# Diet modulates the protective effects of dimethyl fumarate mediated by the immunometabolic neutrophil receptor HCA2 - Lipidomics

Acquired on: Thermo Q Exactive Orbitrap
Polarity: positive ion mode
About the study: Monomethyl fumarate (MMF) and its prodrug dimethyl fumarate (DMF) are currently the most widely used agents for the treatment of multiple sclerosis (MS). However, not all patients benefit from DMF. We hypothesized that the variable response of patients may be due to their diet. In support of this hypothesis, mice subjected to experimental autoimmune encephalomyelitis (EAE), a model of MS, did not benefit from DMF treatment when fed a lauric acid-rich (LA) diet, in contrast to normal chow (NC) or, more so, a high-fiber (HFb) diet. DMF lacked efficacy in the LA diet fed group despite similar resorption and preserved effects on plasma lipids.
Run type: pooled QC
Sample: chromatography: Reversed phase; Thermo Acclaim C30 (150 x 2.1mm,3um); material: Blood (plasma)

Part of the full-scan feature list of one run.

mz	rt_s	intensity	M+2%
1192.5917	888	1.5e5	-
978.6011	888	1.3e5	-
1017.6314	888	1.3e5	-
1311.5753	888	1.2e5	-
1111.5996	888	1.1e5	-
1506.9000	891	4.4e6	37
1501.9453	891	4.1e6	43
1648.3409	891	3.7e6	66
971.6406	891	2.6e6	17
1039.6279	891	1.9e6	19
846.6327	891	1.6e6	-
851.6375	891	1.3e6	25
1107.6158	891	1.1e6	22
893.6237	891	1.1e6	47
1626.3601	891	1.0e6	53
836.1659	891	9.2e5	-
920.6430	891	8.2e5	18
917.6683	891	8.2e5	13
1242.0039	891	6.2e5	-
776.5911	891	6.2e5	-
961.6108	891	6.0e5	45
1578.6248	891	4.6e5	-
1310.4923	891	4.5e5	-
1275.9965	891	4.5e5	-
517.4607	891	4.5e5	-
1589.1130	891	4.5e5	-
1446.1825	891	4.4e5	41
467.4086	891	4.4e5	-
872.7318	891	4.4e5	-
985.6567	891	4.3e5	-
1717.3316	891	4.3e5	-
1029.5984	891	4.1e5	55
1121.6326	891	3.9e5	-
795.6736	891	3.9e5	-
869.6588	891	3.5e5	-
904.1544	891	3.4e5	-
1310.9927	891	3.4e5	-
666.5656	891	3.1e5	-
1097.5869	891	3.0e5	-
988.6311	891	3.0e5	-
1271.4854	891	3.0e5	-
1466.9080	891	3.0e5	-
1378.4800	891	2.9e5	-
897.6346	891	2.8e5	-
1344.4854	891	2.6e5	-
1056.6188	891	2.5e5	-
1285.4934	891	2.2e5	-
1189.6191	891	2.1e5	-
914.6180	891	2.1e5	-
937.6477	891	2.1e5	-
1216.2686	891	2.1e5	-
780.5518	891	2.0e5	-
965.6226	891	1.9e5	-
1124.6056	891	1.8e5	-
1158.6857	891	1.7e5	-
815.7689	891	1.7e5	-
1180.6680	891	1.6e5	-
862.6279	891	1.6e5	-
933.6346	891	1.2e5	-
1019.5599	891	1.1e5	-
1325.5899	891	1.1e5	-
1040.1315	891	1.1e5	-
876.6831	893	1.1e6	14
1182.2743	893	6.9e5	-
1528.8796	893	6.5e5	39
1175.6032	893	6.0e5	24
775.9353	893	5.4e5	-
732.5885	893	4.3e5	-
1171.7843	893	3.3e5	-
744.6258	893	3.2e5	-
1596.8710	893	3.1e5	-
1243.5899	893	2.7e5	-
972.1415	893	2.7e5	-
1172.2860	893	2.0e5	-
1468.9184	893	1.9e5	-
864.6450	893	1.7e5	-
591.5705	893	1.7e5	-
898.6680	893	1.6e5	-
913.6084	893	1.6e5	-
927.6216	893	1.6e5	-
1250.7623	893	1.4e5	-
1257.6059	893	1.4e5	-
1151.8297	893	1.4e5	-
807.5726	893	1.4e5	-
1247.5763	893	1.3e5	-
1005.6343	893	1.3e5	-
820.6184	893	1.2e5	-
755.2474	896	9.9e5	55
935.5928	896	4.0e5	38
341.1080	896	2.5e5	-
369.1209	896	2.2e5	-
585.4293	896	1.8e5	-
980.5914	896	1.5e5	-
413.2663	896	1.3e5	-
659.5225	899	8.1e5	12
639.4372	899	2.3e5	-
393.2974	899	1.3e5	-
431.3878	899	1.3e5	-
838.6293	901	1.7e6	-
667.6024	901	2.0e5	-
655.5703	901	1.5e5	-
890.6643	901	1.4e5	-
974.6072	901	1.4e5	-
616.5640	902	3.6e5	-
1099.5895	902	1.3e5	-
576.5710	902	1.1e5	-
812.6150	904	1.7e6	-
643.5277	904	6.2e5	-
880.6025	904	4.3e5	12
756.5913	904	3.3e5	-
638.5729	904	1.4e5	-
1622.3260	904	1.3e5	-
1013.6144	905	5.4e5	19
906.6178	905	3.9e5	20
891.6583	905	2.3e5	-
1027.6299	905	1.5e5	-
825.6228	905	1.5e5	-
750.5759	905	1.4e5	-
1071.5731	905	1.3e5	-
959.6418	905	1.3e5	-
1217.5779	905	1.2e5	-
877.6392	907	2.1e6	15
782.6077	907	1.5e6	12
945.6268	907	7.8e5	14
1081.6017	907	3.8e5	-
804.5880	907	3.5e5	-
826.5695	907	3.3e5	14
867.6097	907	3.0e5	67
854.6695	907	2.3e5	-
819.6950	907	2.1e5	-
1149.5905	907	2.1e5	21
1003.5842	907	1.6e5	51
670.6355	907	1.2e5	-
1095.6215	907	1.2e5	-
1139.5612	907	1.2e5	-
1163.6053	907	1.2e5	-
1234.5658	907	1.0e5	-
641.5872	909	3.4e5	-
787.7316	909	1.2e5	-
894.5605	909	1.2e5	-
962.5452	909	1.1e5	-
800.6535	911	2.8e6	14
668.5959	911	1.0e6	10
628.6035	911	3.7e5	-
654.5670	911	3.2e5	-
1619.3292	911	1.9e5	50
562.5198	911	1.6e5	-
792.6720	913	3.7e6	15
810.6832	913	2.8e6	17
630.6190	913	1.9e6	12
839.7008	913	3.5e5	12
669.5438	913	3.1e5	-
900.6524	913	3.0e5	14
612.6085	913	2.9e5	-
646.6139	913	2.1e5	-
1036.6274	913	1.9e5	-
1645.3441	913	1.1e5	-
648.6293	913	1.0e5	-
892.6820	915	4.9e5	21
680.5839	915	3.3e5	-
890.6237	915	2.2e5	-
1369.3862	915	1.1e5	-
1172.6048	915	1.0e5	-
685.5375	916	5.0e5	12
551.4440	916	1.0e5	-
555.5818	923	3.3e5	10
529.4624	924	3.4e6	8
671.5233	924	2.8e6	12
666.5682	924	1.6e6	10
569.4548	924	1.1e6	8
545.4573	924	5.9e5	-
758.6073	924	5.2e5	9
473.3995	924	4.9e5	-
546.4628	924	3.7e5	-
687.4972	924	2.9e5	20
617.5877	924	1.8e5	-
780.5897	924	1.6e5	-
874.6344	924	1.6e5	-
802.5723	924	1.4e5	-
766.6569	926	2.0e6	13
784.6680	926	1.7e6	13
604.6035	926	8.1e5	10
642.5817	926	2.1e5	-
586.5926	926	1.4e5	-
1010.6118	926	1.3e5	-
970.7275	926	1.0e5	-
654.6403	928	1.6e5	-
866.6638	930	9.3e5	-
669.6195	930	1.9e5	-
868.6793	931	6.1e5	-
562.5198	931	2.0e5	-
888.6457	931	1.2e5	-
583.4487	931	1.0e5	-
850.6686	933	4.8e5	-
971.6426	933	3.1e5	-
685.5517	933	1.9e5	-
567.4751	933	1.8e5	-
1107.6175	933	1.5e5	35
893.6271	933	1.2e5	-
1040.6334	933	1.2e5	-
